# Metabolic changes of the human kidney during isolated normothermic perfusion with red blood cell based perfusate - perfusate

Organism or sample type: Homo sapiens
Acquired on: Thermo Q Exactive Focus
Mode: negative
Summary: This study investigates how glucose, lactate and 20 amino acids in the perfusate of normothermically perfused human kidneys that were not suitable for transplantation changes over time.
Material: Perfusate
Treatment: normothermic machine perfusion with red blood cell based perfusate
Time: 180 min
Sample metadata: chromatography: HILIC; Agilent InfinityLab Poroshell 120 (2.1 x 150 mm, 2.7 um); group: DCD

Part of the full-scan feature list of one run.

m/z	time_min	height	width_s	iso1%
141.067	2.06	3.1e4	7	-
248.973	2.06	1.5e5	46	-
236.105	2.06	9.2e4	4	-
153.868	2.06	8.3e4	14	-
221.154	2.06	6.3e4	4	-
155.865	2.06	5.9e4	14	-
178.844	2.06	5.5e4	5	-
249.113	2.06	5.3e4	3	-
411.194	2.06	3.6e4	3	-
205.123	2.06	3.5e4	3	-
142.917	2.06	3.4e4	6	-
193.108	2.07	2.8e5	4	9
149.108	2.07	2.6e5	69	-
356.171	2.07	1.2e5	4	19
271.228	2.07	6.7e4	6	-
171.831	2.07	4.8e4	35	-
220.146	2.07	4.6e4	3	-
178.815	2.07	4.1e4	6	-
211.059	2.07	3.7e4	3	-
127.076	2.07	3.5e4	16	-
447.348	2.07	3.3e4	5	-
261.821	2.07	3.3e4	6	-
237.061	2.07	2.9e4	5	-
416.156	2.07	1.4e5	16	-
180.842	2.07	5.3e4	5	-
180.078	2.07	4.5e4	44	-
134.852	2.07	3.4e4	8	-
226.965	2.07	3.4e4	11	-
135.045	2.07	3.0e4	60	-
137.072	2.08	4.4e4	31	-
319.152	2.08	3.9e4	13	-
445.332	2.08	2.8e4	7	-
196.903	2.09	8.0e4	16	-
201.983	2.09	3.4e4	21	-
577.483	2.09	2.8e4	8	-
138.875	2.09	1.0e5	11	-
141.092	2.09	8.0e4	14	-
235.120	2.09	5.2e4	14	-
169.834	2.10	9.2e4	15	-
167.837	2.10	7.5e4	13	-
232.801	2.10	4.4e4	8	-
595.493	2.11	1.2e5	8	-
234.802	2.11	6.7e4	13	-
231.802	2.11	5.9e4	12	-
435.084	2.11	5.2e4	7	-
242.176	2.11	4.9e4	42	-
127.001	2.11	4.7e4	12	-
433.087	2.11	4.6e4	8	-
233.799	2.11	4.1e4	13	-
575.467	2.11	3.6e4	7	-
188.951	2.11	3.4e4	6	-
539.431	2.11	2.9e4	9	-
136.877	2.11	9.0e4	10	-
593.478	2.11	7.1e4	8	49
236.799	2.11	6.3e4	13	-
74.033	2.11	3.3e4	84	-
140.872	2.12	4.8e4	10	-
234.797	2.12	3.4e4	12	-
236.804	2.12	2.9e4	12	-
192.911	2.12	9.4e4	20	-
244.137	2.12	5.4e4	6	-
596.497	2.12	5.2e4	7	-
317.890	2.12	2.9e4	16	-
228.803	2.13	4.6e4	13	-
230.801	2.14	7.1e4	13	-
125.900	2.14	4.2e4	11	-
101.061	2.14	2.6e5	13	-
165.092	2.15	4.6e4	11	-
113.097	2.15	4.0e4	21	-
238.801	2.15	2.9e4	12	-
156.998	2.16	5.6e4	43	-
279.960	2.16	3.3e4	15	-
173.118	2.16	2.9e4	65	-
162.934	2.17	3.9e4	28	-
177.860	2.19	1.9e5	106	-
180.856	2.19	5.4e4	74	-
180.859	2.19	2.8e5	105	-
161.935	2.19	1.8e5	41	-
182.861	2.19	1.1e5	101	-
196.854	2.19	3.6e4	27	-
178.859	2.21	1.9e5	103	-
179.857	2.21	4.3e4	81	-
204.942	2.21	4.2e4	27	-
136.863	2.21	1.7e5	75	-
179.860	2.21	1.0e5	105	-
182.856	2.21	9.6e4	100	-
181.857	2.21	3.8e4	100	-
183.934	2.21	3.4e4	27	-
232.801	2.21	3.1e4	9	-
176.859	2.22	1.3e5	101	-
184.858	2.22	3.6e4	102	-
221.118	2.23	3.1e4	12	-
174.861	2.23	1.8e5	103	-
229.020	2.31	3.6e4	15	-
204.976	2.32	5.3e4	13	-
453.176	2.33	2.1e5	16	26
197.031	2.45	2.8e4	17	-
136.898	2.50	4.9e4	3	-
272.883	2.50	3.4e4	36	-
187.002	2.54	1.7e5	20	7
202.051	2.54	3.9e4	16	-
177.127	2.65	8.9e4	22	-
390.140	2.67	2.5e5	28	-
127.040	2.67	4.3e4	57	-
188.075	2.70	4.4e4	47	-
151.061	2.79	1.0e5	30	-
236.096	2.81	3.6e4	78	-
216.961	2.90	3.4e4	22	-
88.012	2.93	6.2e4	40	-
124.991	2.96	2.5e5	46	-
281.036	2.98	7.5e4	23	-
230.990	2.98	3.3e4	23	-
943.005	3.02	2.8e4	3	-
279.039	3.02	2.3e5	24	-
248.080	3.04	3.3e4	2	-
267.073	3.07	4.2e4	25	-
174.059	3.11	1.7e5	68	-
259.936	3.13	5.0e4	115	-
152.023	3.15	6.8e4	24	-
286.912	3.15	2.9e4	74	-
152.029	3.16	2.4e5	28	-
116.004	3.17	2.0e5	126	-
171.004	3.19	7.5e4	72	-
165.055	3.22	3.3e4	32	-
277.014	3.23	3.4e4	26	-
426.987	3.24	3.1e4	5	-
257.939	3.25	1.5e5	118	-
136.898	3.25	3.9e4	5	-
279.011	3.27	3.6e4	24	-
313.908	3.27	3.2e4	40	-
946.001	3.28	3.2e4	11	-
136.028	3.29	4.4e4	27	-
92.025	3.30	4.7e4	27	-
836.004	3.31	6.2e4	22	-
695.330	3.32	4.0e4	8	-
158.049	3.32	3.3e4	50	-
172.011	3.32	5.1e4	27	-
281.054	3.33	5.1e4	30	-
839.331	3.34	3.7e4	8	-
355.984	3.35	8.0e4	25	-
500.321	3.35	4.7e4	5	-
330.481	3.35	1.4e5	30	-
409.986	3.35	7.0e4	30	-
127.943	3.36	2.1e5	43	-
96.922	3.36	1.6e5	121	-
222.080	3.36	6.0e4	77	-
222.010	3.37	6.1e4	72	-
463.987	3.37	4.9e4	24	-
180.946	3.37	3.6e4	29	-
357.981	3.39	5.4e4	24	-
836.669	3.39	5.0e4	17	-
980.669	3.39	2.8e4	17	-
91.967	3.40	1.7e5	47	-
498.990	3.41	8.1e4	15	-
407.988	3.41	5.5e4	19	-
408.987	3.41	3.4e4	10	-
141.973	3.41	3.1e4	42	-
838.666	3.41	4.9e4	23	79
490.489	3.41	3.7e4	20	-
944.003	3.41	3.5e4	13	-
435.488	3.41	2.8e4	32	-
496.993	3.42	4.2e4	9	-
837.501	3.42	3.2e4	5	-
693.998	3.42	3.7e4	16	-
513.995	3.42	2.8e4	25	-
87.045	3.43	1.3e5	92	-
224.007	3.43	8.4e4	68	-
497.659	3.43	5.2e4	10	-
500.987	3.43	3.6e4	11	-
696.661	3.43	3.4e4	20	-
276.931	3.44	1.0e5	41	-
458.995	3.44	4.2e4	32	-
837.002	3.44	4.2e4	25	113
332.478	3.44	3.5e4	17	-
353.987	3.44	3.2e4	13	-
329.482	3.44	1.6e5	30	-
460.992	3.44	1.3e5	37	36
303.979	3.44	1.1e5	25	-
246.982	3.44	1.0e5	29	-
331.918	3.44	9.0e4	56	-
299.985	3.44	6.9e4	25	-
695.996	3.44	3.8e4	24	-
275.935	3.44	2.9e4	35	-
465.984	3.44	2.8e4	17	-
437.485	3.44	2.8e4	24	-
196.973	3.44	2.8e4	33	-
110.917	3.45	1.2e5	44	-
944.503	3.45	3.3e4	13	87
94.990	3.46	1.4e5	44	-
354.985	3.46	8.9e4	25	-
693.333	3.46	3.4e4	20	-
436.487	3.46	3.1e4	18	-
258.921	3.46	6.2e4	34	-
517.989	3.46	4.5e4	17	-
382.485	3.46	3.6e4	22	-
331.479	3.47	8.7e4	22	-
498.324	3.47	6.9e4	16	-
839.998	3.47	5.6e4	23	-
499.656	3.47	5.6e4	19	-
96.987	3.47	4.9e4	18	-
200.951	3.47	3.0e4	56	-
491.488	3.48	3.3e4	10	-
835.338	3.49	2.9e4	17	-
515.992	3.49	5.8e4	23	-
694.664	3.50	4.6e4	16	-
312.908	3.51	1.1e5	55	-
356.982	3.51	1.1e5	25	-
356.915	3.51	3.8e4	38	39
411.982	3.51	3.8e4	27	-
143.970	3.51	3.3e4	31	-
199.970	3.51	2.3e5	36	-
462.989	3.51	1.9e5	31	-
248.979	3.51	1.7e5	25	-
328.484	3.51	1.5e5	30	-
301.982	3.51	1.5e5	30	-
464.986	3.51	1.3e5	31	-
250.976	3.51	1.1e5	30	-
838.001	3.51	9.4e4	25	-
329.922	3.51	9.2e4	62	-
169.007	3.51	8.0e4	75	-
327.485	3.51	7.6e4	22	-
466.983	3.51	6.4e4	26	-
305.976	3.51	4.9e4	24	-
314.905	3.51	4.7e4	55	-
199.954	3.51	4.7e4	47	-
489.490	3.51	4.6e4	10	-
358.979	3.51	4.3e4	21	-
278.938	3.51	4.2e4	33	-
434.892	3.51	3.3e4	38	-
178.949	3.52	7.8e4	36	-
176.952	3.52	5.9e4	37	-
427.654	3.52	3.6e4	10	-
945.002	3.52	3.4e4	11	-
383.484	3.52	3.3e4	13	-
198.934	3.53	8.6e4	101	-
311.912	3.53	3.5e4	37	-
226.004	3.54	4.6e4	72	-
267.124	3.54	2.9e4	17	-
202.928	3.54	5.0e4	108	-
252.973	3.54	3.8e4	20	-
200.931	3.57	9.9e4	108	-
332.915	3.59	1.5e5	65	-
234.931	3.59	4.2e4	49	-
324.944	3.60	3.6e4	43	-
156.944	3.60	4.6e4	82	-
333.915	3.62	3.0e4	54	-
210.931	3.67	1.9e5	74	-
209.934	3.68	4.6e4	68	-
119.985	3.69	3.2e4	61	-
168.832	3.71	1.4e5	37	-
167.834	3.71	1.0e5	27	-
302.066	3.71	3.4e4	41	-
280.937	3.72	6.2e4	43	-
202.960	3.72	3.4e4	41	-
161.047	3.72	3.0e4	18	-
222.968	3.74	2.2e5	80	-
254.938	3.74	1.9e5	50	-
221.970	3.74	5.1e4	29	-
183.934	3.74	4.4e4	22	-
196.020	3.74	4.9e4	21	-
282.934	3.74	3.1e4	37	-
251.945	3.75	1.1e5	60	-
382.010	3.77	1.1e5	49	-
131.035	3.77	1.0e5	16	-
253.941	3.77	8.2e4	57	-
173.968	3.79	1.2e5	27	-
142.925	3.79	5.4e4	28	-
196.854	3.79	3.0e4	39	-
131.071	3.79	1.4e5	29	-
115.921	3.79	3.5e4	20	-
316.889	3.80	1.3e5	26	26
150.886	3.80	1.3e5	49	-
237.008	3.80	3.4e4	31	-
204.942	3.81	4.7e4	19	-
232.801	3.81	4.6e4	10	-
288.922	3.81	3.4e4	19	-
240.910	3.81	2.9e4	22	-
315.893	3.82	4.1e4	20	-
239.912	3.82	8.1e4	24	-
279.960	3.82	6.4e4	30	-
176.961	3.83	1.7e5	29	-
239.005	3.84	3.7e4	28	-
186.002	3.86	5.2e4	25	-
211.977	3.86	3.4e4	20	-
286.925	3.86	3.3e4	20	-
134.852	3.86	2.8e4	12	-
247.990	3.86	5.6e4	37	-
162.934	3.86	5.5e4	25	-
184.005	3.88	7.6e4	27	-
161.935	3.88	2.2e5	29	-
385.150	3.88	1.6e5	27	-
277.059	3.88	1.3e5	34	-
152.883	3.88	1.3e5	46	-
237.916	3.88	1.2e5	23	-
279.056	3.88	4.2e4	32	-
266.803	3.88	3.5e4	33	-
228.962	3.88	3.3e4	31	-
267.036	3.89	3.6e4	28	-
261.087	3.90	5.7e4	23	-
212.839	3.91	3.2e4	33	-
157.944	3.91	3.1e4	28	-
268.801	3.92	5.3e4	34	-
119.976	3.92	3.2e4	45	-
196.910	3.92	2.8e4	29	-
255.837	3.93	3.4e4	36	-
97.965	3.94	5.3e4	35	-
123.022	3.94	3.7e4	31	-
162.939	3.95	2.9e4	30	-
333.040	3.95	5.8e4	21	-
335.037	3.95	5.8e4	22	-
386.153	3.95	3.3e4	26	-
196.903	3.96	7.5e4	55	-
157.036	3.96	4.2e4	24	-
154.881	3.98	4.8e4	45	-
231.802	3.98	5.3e4	29	-
265.039	3.98	3.8e4	27	-
117.056	4.00	2.2e5	53	-
201.983	4.00	8.8e4	30	-
174.023	4.00	6.5e4	30	-
234.802	4.00	6.2e4	28	-
228.803	4.00	5.3e4	26	-
208.845	4.00	4.8e4	42	-
232.801	4.00	4.5e4	10	-
238.801	4.00	2.9e4	24	-
192.911	4.00	1.1e5	56	-
230.801	4.00	7.3e4	26	-
270.798	4.00	3.8e4	35	-
113.048	4.00	2.9e4	28	-
217.030	4.02	3.6e4	41	-
234.797	4.02	3.3e4	18	-
215.032	4.04	1.1e5	44	-
175.047	4.05	1.5e5	27	-
236.799	4.05	6.6e4	28	-
210.842	4.05	5.7e4	42	-
258.837	4.05	4.2e4	34	-
407.128	4.05	1.2e5	30	-
243.135	4.05	3.3e4	43	-
229.119	4.07	6.4e4	43	-
232.801	4.07	4.7e4	4	-
370.158	4.07	1.7e5	37	16
233.799	4.07	5.0e4	24	-
225.024	4.07	3.2e4	36	-
439.969	4.08	4.9e4	38	-
437.972	4.08	4.7e4	39	-
252.838	4.08	2.9e4	35	-
263.817	4.09	4.2e4	12	-
259.820	4.09	5.8e4	18	-
181.072	4.09	4.2e4	32	-
260.819	4.09	2.9e4	11	-
125.024	4.10	4.5e4	37	-
232.801	4.10	4.2e4	4	-
257.820	4.10	6.2e4	16	-
258.821	4.10	5.1e4	16	-
256.836	4.10	3.3e4	35	-
380.013	4.11	1.4e5	55	-
261.822	4.12	6.1e4	16	-
255.822	4.12	5.0e4	18	-
134.852	4.13	3.9e4	18	-
192.033	4.14	4.0e4	30	-
121.944	4.16	1.8e5	51	-
226.996	4.16	3.6e4	49	-
432.151	4.17	1.9e5	20	-
157.976	4.17	9.1e4	32	-
124.984	4.18	7.8e4	29	-
153.868	4.19	7.8e4	33	-
214.021	4.20	8.2e4	22	-
155.865	4.20	5.1e4	30	-
138.890	4.21	8.4e4	50	-
433.154	4.21	4.3e4	15	-
129.019	4.21	3.7e4	71	-
134.937	4.21	3.6e4	3	-
216.853	4.22	1.3e5	69	-
209.949	4.23	4.1e4	25	-
256.994	4.23	3.2e4	28	-
178.051	4.29	1.7e5	30	-
191.858	4.29	2.3e5	87	-
217.854	4.31	3.7e4	34	-
193.854	4.33	1.1e5	37	-
186.077	4.33	4.8e4	38	-
160.954	4.33	8.7e4	282	-
134.938	4.33	3.2e4	5	-
243.062	4.36	6.2e4	59	-
179.902	4.38	3.7e4	56	-
177.905	4.38	5.3e4	58	-
105.019	4.40	3.5e4	2	-
357.937	4.43	3.6e4	95	-
105.019	4.44	3.7e4	2	-
174.887	4.46	5.0e4	66	-
81.046	4.50	6.1e4	247	-
239.092	4.52	3.2e4	29	-
147.031	4.55	3.4e4	34	-
148.970	4.65	3.5e4	116	-
267.073	4.68	5.3e4	44	-
148.024	4.70	2.8e4	30	-
163.061	4.72	4.3e4	36	-
226.057	4.73	7.3e4	47	-
223.082	4.73	2.3e5	41	-
96.986	4.74	8.6e4	306	-
105.019	4.76	4.3e4	48	-
134.080	4.78	4.2e4	233	-
